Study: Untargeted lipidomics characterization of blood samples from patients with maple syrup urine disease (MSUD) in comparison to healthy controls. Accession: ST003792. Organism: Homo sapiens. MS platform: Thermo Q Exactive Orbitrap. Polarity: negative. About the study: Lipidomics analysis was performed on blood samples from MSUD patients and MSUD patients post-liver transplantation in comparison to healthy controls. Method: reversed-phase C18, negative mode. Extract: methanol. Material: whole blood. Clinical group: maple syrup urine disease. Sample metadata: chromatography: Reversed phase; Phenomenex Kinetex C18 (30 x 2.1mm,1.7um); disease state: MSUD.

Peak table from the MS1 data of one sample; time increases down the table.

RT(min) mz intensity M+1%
4.58 289.1294 2.3e4 -
4.58 313.1299 2.1e4 -
4.58 261.1346 2.1e4 -
4.58 253.1448 2.0e4 -
4.58 275.1504 1.9e4 -
4.58 259.1554 1.9e4 -
4.58 167.0704 1.9e4 -
4.58 225.0250 1.8e4 -
4.58 461.3488 1.8e4 -
4.58 485.3487 1.7e4 -
4.58 197.0814 1.7e4 -
4.58 495.4423 1.7e4 -
4.58 651.5211 1.6e4 -
4.59 379.1564 4.8e4 -
4.59 700.4811 2.9e4 -
4.59 645.3276 2.0e4 -
4.59 847.6458 1.8e4 -
4.59 363.2523 1.8e4 -
4.59 435.2027 1.7e4 -
4.59 687.3740 1.4e4 -
4.60 341.2231 2.3e4 -
4.60 214.1526 1.7e4 -
4.60 424.1778 8.1e4 -
4.60 673.3586 2.9e4 -
4.60 225.9264 1.7e4 -
4.60 240.9690 1.7e4 -
4.61 410.1622 1.5e5 -
4.61 396.1464 1.4e5 -
4.61 393.1722 1.3e5 -
4.61 369.1276 1.2e5 -
4.61 357.0598 8.9e4 -
4.61 397.1599 7.0e4 -
4.61 382.1309 5.4e4 -
4.61 551.0329 5.0e4 -
4.61 371.1244 4.2e4 -
4.61 500.9780 3.5e4 -
4.61 359.0568 3.3e4 -
4.61 623.5739 3.3e4 -
4.61 338.2400 2.9e4 -
4.61 388.0300 2.2e4 -
4.61 343.1400 2.0e4 -
4.61 166.8343 1.9e4 -
4.61 303.1452 1.8e4 -
4.61 706.6363 1.8e4 -
4.61 285.1711 1.6e4 -
4.61 243.8993 1.4e5 -
4.61 407.1876 1.3e5 22
4.61 403.0005 9.4e4 -
4.61 313.1918 2.5e4 -
4.61 731.0136 2.2e4 -
4.61 752.5558 2.1e4 -
4.61 261.0619 2.0e4 -
4.61 283.2807 1.9e4 -
4.61 271.1554 1.8e4 -
4.61 341.1460 1.7e4 -
4.61 237.9503 1.6e4 -
4.62 383.1436 1.1e5 -
4.62 421.2033 7.8e4 -
4.62 428.8740 2.2e4 -
4.62 286.9691 1.8e4 -
4.62 193.8535 1.8e4 -
4.62 290.9691 1.6e4 -
4.62 339.2173 1.6e4 -
4.62 370.3048 1.5e4 -
4.63 245.8948 5.7e4 -
4.63 385.1402 4.2e4 -
4.63 411.1663 3.3e4 -
4.63 394.1752 3.0e4 -
4.63 709.5630 2.1e4 -
4.63 233.1031 2.0e4 -
4.63 717.6149 2.0e4 -
4.63 299.1869 1.9e4 -
4.63 519.1498 1.7e4 -
4.63 874.6657 1.7e4 -
4.63 557.3335 1.6e4 -
4.63 283.2284 1.5e4 -
4.64 214.1890 1.8e4 -
4.65 535.3591 2.1e4 -
4.65 303.1088 2.0e4 -
4.65 283.1554 1.7e4 -
4.66 359.1717 1.7e4 -
4.66 283.2584 5.3e4 -
4.66 384.0790 1.9e4 -
4.66 674.2201 1.6e4 -
4.66 200.0923 1.4e4 -
4.67 322.0863 2.9e4 -
4.67 512.3620 1.6e4 -
4.67 361.2786 1.5e4 -
4.67 169.0498 1.4e4 -
4.68 347.1352 1.8e4 -
4.68 175.0605 1.6e4 -
4.69 166.8344 1.6e4 -
4.69 651.5214 1.5e4 -
4.70 237.9504 2.2e4 -
4.70 189.0763 1.6e4 -
4.70 470.2618 1.6e4 -
4.71 192.9581 1.2e5 -
4.71 341.1094 8.1e4 17
4.71 219.9774 5.2e4 -
4.71 212.9272 4.4e4 -
